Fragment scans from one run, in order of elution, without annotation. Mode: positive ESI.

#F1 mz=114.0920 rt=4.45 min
(114.0910,999)
(96.0829,114)
(76.0090,90)

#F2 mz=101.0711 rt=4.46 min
(101.2722,142)
(101.1148,192)
(101.0700,999)
(100.5119,238)
(100.0778,146)

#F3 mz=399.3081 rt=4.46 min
(399.3076,999)
(397.3983,81)
(397.3389,80)
(353.8327,105)
(339.1266,117)
(331.1449,78)
(309.1423,110)
(261.1180,85)
(254.0966,75)
(245.1104,78)
(216.1159,93)
(203.7618,75)
(177.0198,81)
(162.0478,73)
(156.1423,87)
(133.0883,120)
(125.0904,80)
(98.9176,75)

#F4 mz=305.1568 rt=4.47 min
(305.1573,999)
(303.2073,140)
(303.1484,123)
(303.1178,140)
(289.1523,119)
(265.2872,66)
(264.9053,102)
(264.0904,74)
(260.1537,95)
(249.1326,83)
(248.1389,85)
(239.1273,116)
(217.1605,138)
(201.1506,90)
(178.0476,95)
(165.1041,100)
(119.0890,104)
(113.0618,116)

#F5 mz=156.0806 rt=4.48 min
(156.0797,999)
(140.0801,143)
(115.9616,105)
(113.0808,143)
(100.0400,98)

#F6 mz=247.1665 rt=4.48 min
(247.1665,378)
(231.1309,182)
(230.1418,250)
(230.0881,161)
(215.1290,178)
(207.1100,185)
(206.1726,182)
(206.1412,207)
(186.1152,339)
(172.0848,178)
(168.1427,185)
(165.1169,382)
(136.0763,200)
(130.0869,218)
(124.0879,999)
(98.0711,207)
(96.0536,196)
(80.9507,157)

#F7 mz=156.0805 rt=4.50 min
(156.0806,999)
(145.0331,176)
(130.9680,59)
(112.1102,132)
(112.0386,29)
(102.0664,162)
(98.0375,44)

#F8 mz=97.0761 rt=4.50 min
(97.0761,999)
(97.0498,166)
(96.9343,140)
(96.0905,36)

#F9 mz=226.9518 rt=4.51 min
(226.9501,270)
(225.1611,169)
(213.9962,188)
(209.1535,159)
(208.0869,185)
(193.1310,194)
(187.0866,188)
(186.1062,200)
(176.9722,143)
(167.1157,213)
(158.9648,922)
(153.0546,216)
(127.1108,188)
(125.0948,194)
(120.0805,188)
(91.0537,261)
(90.9772,999)
(80.9489,185)

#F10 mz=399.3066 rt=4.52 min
(399.3086,999)
(397.3982,117)
(397.3308,237)
(397.3031,106)
(379.1705,173)
(369.1754,113)
(341.1616,140)
(295.0580,115)
(265.0736,108)
(263.1285,131)
(261.1112,163)
(255.1086,113)
(254.1061,104)
(251.1231,110)
(218.0991,104)
(212.0867,150)
(194.0411,110)
(172.0999,147)

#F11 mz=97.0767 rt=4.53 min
(97.1107,88)
(97.0770,999)
(96.2193,195)

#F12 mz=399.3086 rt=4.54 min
(399.3071,999)
(338.1610,163)
(327.9186,133)
(301.2031,120)
(299.1638,135)
(277.0073,127)
(265.1969,125)
(262.1172,135)
(261.1137,255)
(261.0656,145)
(230.9832,135)
(230.1077,133)
(212.0580,143)
(210.0736,120)
(197.0606,138)
(184.8906,133)
(172.1601,125)
(167.0799,140)

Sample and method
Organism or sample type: Homo sapiens
Instrument: maXis (Bruker Daltonics maXis series)
Study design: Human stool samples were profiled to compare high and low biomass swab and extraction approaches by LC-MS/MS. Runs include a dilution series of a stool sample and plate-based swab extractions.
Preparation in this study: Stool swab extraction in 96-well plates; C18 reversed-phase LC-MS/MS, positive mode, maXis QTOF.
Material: human stool
Data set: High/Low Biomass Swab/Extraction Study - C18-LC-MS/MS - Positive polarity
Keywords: HighBiomass, LowBiomass
